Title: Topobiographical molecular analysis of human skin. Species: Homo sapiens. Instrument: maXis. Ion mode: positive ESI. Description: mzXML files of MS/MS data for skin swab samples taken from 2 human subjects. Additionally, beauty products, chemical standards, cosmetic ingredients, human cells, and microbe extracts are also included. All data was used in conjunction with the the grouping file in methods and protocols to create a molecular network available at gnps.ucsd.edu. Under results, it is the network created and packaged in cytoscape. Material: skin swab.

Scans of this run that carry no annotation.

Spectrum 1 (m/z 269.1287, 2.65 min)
97.0993=5317 | 101.0590=5104 | 112.0704=4892 | 120.0759=4466 | 135.0560=6806 | 139.0499=5530 | 163.0225=8298 | 173.0885=5530 | 179.0770=4679 | 186.0829=6380 | 189.0404=4466 | 199.0311=4679 | 200.0619=4892 | 207.0566=4679 | 232.1271=5104 | 233.0689=7447 | 247.0287=9999 | 247.1017=4679 | 252.1221=7656 | 253.0332=5742 | 265.0305=4892 | 265.0964=6168

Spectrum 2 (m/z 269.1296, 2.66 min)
109.0975=2875 | 123.1122=3126 | 125.1323=3376 | 134.9960=2875 | 135.0884=3500 | 139.0501=3376 | 147.0484=2875 | 150.9947=2751 | 166.0906=3001 | 170.1351=3250 | 185.1295=2875 | 190.0635=2751 | 208.1423=2875 | 210.1002=4001 | 225.0842=3250 | 233.0803=3126 | 235.1313=3626 | 247.0249=4876 | 253.1490=4376 | 267.1183=4876 | 267.1584=9999 | 267.2737=3376

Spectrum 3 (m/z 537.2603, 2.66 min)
140.0528=5909 | 145.0853=5454 | 146.0544=4774 | 147.0436=4774 | 175.0296=5229 | 179.1116=5229 | 213.0921=5229 | 219.1140=5229 | 229.9272=4774 | 255.0962=5000 | 269.1256=5000 | 309.1301=9315 | 330.0705=5229 | 338.1928=4774 | 344.6620=4774 | 375.1902=4774 | 483.2832=5680 | 507.4863=5454 | 508.7501=5229 | 529.9397=5680 | 531.2449=6364 | 535.2300=9999

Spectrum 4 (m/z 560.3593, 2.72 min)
99.0443=4930 | 111.0436=1120 | 129.0537=1120 | 133.0873=3362 | 140.0429=1255 | 175.0946=1166 | 177.1095=2017 | 181.0520=2913 | 182.0570=1748 | 217.1044=3406 | 219.1229=1210 | 221.1376=2107 | 261.1352=1255 | 283.1693=1390 | 331.1732=1300 | 349.1837=2062 | 393.2053=1166 | 394.2206=1479 | 543.3011=9999 | 544.3039=5559 | 557.3270=1614 | 557.9959=1120

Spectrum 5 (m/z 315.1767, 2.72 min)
105.0332=2106 | 120.0801=4128 | 133.1045=1093 | 149.0603=5058 | 150.0615=1538 | 157.1035=1943 | 165.0673=1457 | 169.0763=1012 | 188.0763=1053 | 211.0742=4008 | 212.0800=2348 | 225.0961=2590 | 236.0841=1053 | 237.0928=1863 | 244.1313=1538 | 262.0496=972 | 279.1381=9999 | 280.1427=2551 | 287.2959=1093 | 291.1504=1214 | 297.1495=2348 | 306.1465=972

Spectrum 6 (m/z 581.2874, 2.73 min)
115.0876=1313 | 167.0701=2877 | 187.0742=2273 | 199.0612=2020 | 209.0842=1313 | 249.1112=1666 | 337.1042=1363 | 365.1345=9999 | 366.1392=1565 | 415.1888=1666 | 417.1548=6869 | 418.1532=1868 | 461.9330=1414 | 462.2450=1363 | 470.7084=1363 | 488.2488=2020 | 488.7531=1313 | 518.2744=1464 | 544.8863=1565 | 558.5079=1464 | 562.9285=1464 | 579.2727=1868

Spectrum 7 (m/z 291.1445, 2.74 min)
117.0345=3611 | 145.0168=4167 | 152.0593=3471 | 161.0608=3471 | 174.0709=3611 | 179.0665=3611 | 188.0692=3889 | 189.0427=6253 | 189.0728=4167 | 201.0756=3611 | 207.0519=9999 | 229.0448=3752 | 230.1112=3889 | 240.1066=5417 | 247.0976=6253 | 251.0809=4307 | 252.1359=5697 | 256.8234=4029 | 269.1114=5137 | 272.1478=4862 | 277.0920=4584 | 289.1819=3611

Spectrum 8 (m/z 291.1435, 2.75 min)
113.0343=4493 | 126.0436=7540 | 133.0901=7828 | 139.0523=8699 | 143.0949=4203 | 148.0554=4060 | 160.0534=4639 | 164.0726=7102 | 166.0880=4349 | 189.0409=7540 | 203.0708=3914 | 207.0502=5072 | 208.0988=6669 | 233.0684=7973 | 238.9188=5364 | 243.1506=5072 | 251.0762=5364 | 261.1540=3914 | 262.1202=3914 | 277.0977=4931 | 283.1466=9999 | 284.1350=4060

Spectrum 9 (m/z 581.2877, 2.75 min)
117.0904=2233 | 120.0827=2038 | 151.0410=1941 | 167.0759=2135 | 176.1123=2814 | 181.0512=2329 | 182.0497=2427 | 187.0708=2329 | 205.0873=3495 | 255.1120=2427 | 263.1513=2524 | 302.0829=2135 | 365.1353=9999 | 366.1388=3590 | 415.2574=2135 | 417.1483=2524 | 443.0883=2038 | 467.2509=2038 | 543.7032=3009 | 564.5332=2718 | 579.2587=4561 | 579.3534=2233

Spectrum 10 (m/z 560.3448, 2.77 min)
99.0412=411 | 111.0437=361 | 133.0866=344 | 151.0973=344 | 177.1104=797 | 213.1088=319 | 219.1258=277 | 243.1252=537 | 283.1760=428 | 287.1525=486 | 305.1553=520 | 306.1583=319 | 347.1691=336 | 349.1863=369 | 437.2294=302 | 455.2499=369 | 499.2716=478 | 503.3044=478 | 504.2964=302 | 543.3012=9999 | 544.3057=2424 | 545.3059=562

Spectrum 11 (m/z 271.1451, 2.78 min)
106.0560=3381 | 126.0436=2959 | 129.0569=2959 | 130.0639=3381 | 135.0766=2959 | 141.0478=3100 | 148.0604=3381 | 155.1071=3663 | 161.0664=3240 | 163.0258=9301 | 177.0541=3804 | 183.0794=6199 | 189.0404=9999 | 207.0565=4650 | 219.0553=6199 | 220.1070=3381 | 221.1436=3100 | 233.0683=9019 | 237.2256=3100 | 263.1547=3100 | 264.1426=3240 | 269.1345=7184

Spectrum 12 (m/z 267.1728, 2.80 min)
80.1129=3334 | 111.0771=2638 | 131.0907=3334 | 135.1174=2779 | 137.1342=3474 | 139.0476=3474 | 149.0223=2918 | 159.0976=3195 | 165.1286=2779 | 166.0624=3056 | 178.1550=3334 | 191.1423=5416 | 193.0823=2779 | 201.0360=3474 | 207.1057=2779 | 208.1366=3056 | 224.9440=3056 | 229.2154=3334 | 232.1453=2918 | 245.0734=2918 | 265.1017=9999 | 265.1404=9309
